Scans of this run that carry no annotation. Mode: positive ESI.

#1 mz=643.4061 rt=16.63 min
strong (>30%): 643.4055
medium (5-30%): 133.0855 608.5676 634.8900
weak (<5%): 59.0634 87.0456 89.0608 131.0700 155.0975 175.0996 177.1105 195.0355 196.0380 217.0201 221.1397 243.1543 253.0876 265.1636 341.3086 342.3060 371.0573 371.2204 372.0570 373.0586 390.0760 449.0082 478.9766 523.1386 539.2383 583.0482 583.0754 583.2618 584.0948 607.5525 626.3857

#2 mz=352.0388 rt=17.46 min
strong (>30%): 232.9821 293.0036
medium (5-30%): 146.8726 148.8882 250.9930 292.0182 311.0161 352.0415
weak (<5%): 59.0629 113.0604 116.9692 190.9363 195.0359 232.9202 237.0778 237.0954 264.0568 291.9528 291.9688 310.9799 335.1478 335.2597

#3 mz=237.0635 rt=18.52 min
strong (>30%): 116.9683 195.0358
medium (5-30%): 88.9377 98.9763 134.9785 158.9967 159.0332
weak (<5%): 92.9323 114.9528 152.9897 177.0242 219.0549

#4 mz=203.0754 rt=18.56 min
strong (>30%): 82.9991 101.0094 143.0549
medium (5-30%): 95.0625 101.9714 111.0050 119.0205 125.0223 125.0697 139.0858 143.0191 155.0827 161.0294 161.0661 162.0089 167.0809 185.0917 203.0736
weak (<5%): 96.0690 98.9761 100.9791 102.0198 102.9743 109.0817 123.0548 123.0773 137.0729 147.0852 161.9581 161.9745 161.9997 173.1068 185.0453 185.1279 186.0460 186.1071

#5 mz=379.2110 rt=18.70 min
strong (>30%): 214.9538 258.9635
medium (5-30%): 149.0231 154.9320 172.9436 196.9420 216.9492 256.9622 257.0020 257.9679 258.9419 275.0115 319.0102
weak (<5%): 98.9766 112.9220 198.9263 198.9573 220.9400 232.9636 259.9636 260.9595 274.9782 276.9596 276.9744 279.0886 280.0941 298.9451 318.9449 318.9713 318.9940 344.3098

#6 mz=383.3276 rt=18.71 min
strong (>30%): 383.3329
medium (5-30%): 130.9339 172.9472 172.9794 200.9729 218.9503 234.9785 260.9901 278.9712 322.9888 339.0020
weak (<5%): 59.0618 112.9215 154.9324 158.9279 176.9368 198.9577 200.9459 202.9611 216.9462 216.9673 219.0269 237.9689 240.9847 242.9911 256.9653 256.9997 260.9581 261.0721 262.9156 262.9605 262.9801 264.9632 323.2312 341.0036 357.0138

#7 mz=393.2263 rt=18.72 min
strong (>30%): 149.0229 194.9119 216.9509 332.9268
medium (5-30%): 59.0625 71.0897 98.9749 100.1107 113.0585 150.0263 151.0287 176.9487 195.0331 195.0441 231.9169 232.9829 234.9617 256.9600 261.1360 270.9548 270.9861 271.9387 272.9121 272.9415 272.9594 272.9774 288.9608 289.9453 290.8953 314.8544 330.8651 332.8860 332.9178 333.0070 374.9287 374.9453

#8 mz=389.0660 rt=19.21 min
strong (>30%): 195.0356
medium (5-30%): 116.9677 371.0541 389.0648
weak (<5%): 134.9783 152.9891 329.0082

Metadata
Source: Mus musculus
Sample: material: sciatic nerve; method: QTOF positive mode; treatment: control diet; time: 36 weeks of age; strain: BTBR; genotype: ob/+ heterozygote
Project: Metabolomics Workbench ST000780 - GNPS - High fat diet and sciatic nerves functions
Accession: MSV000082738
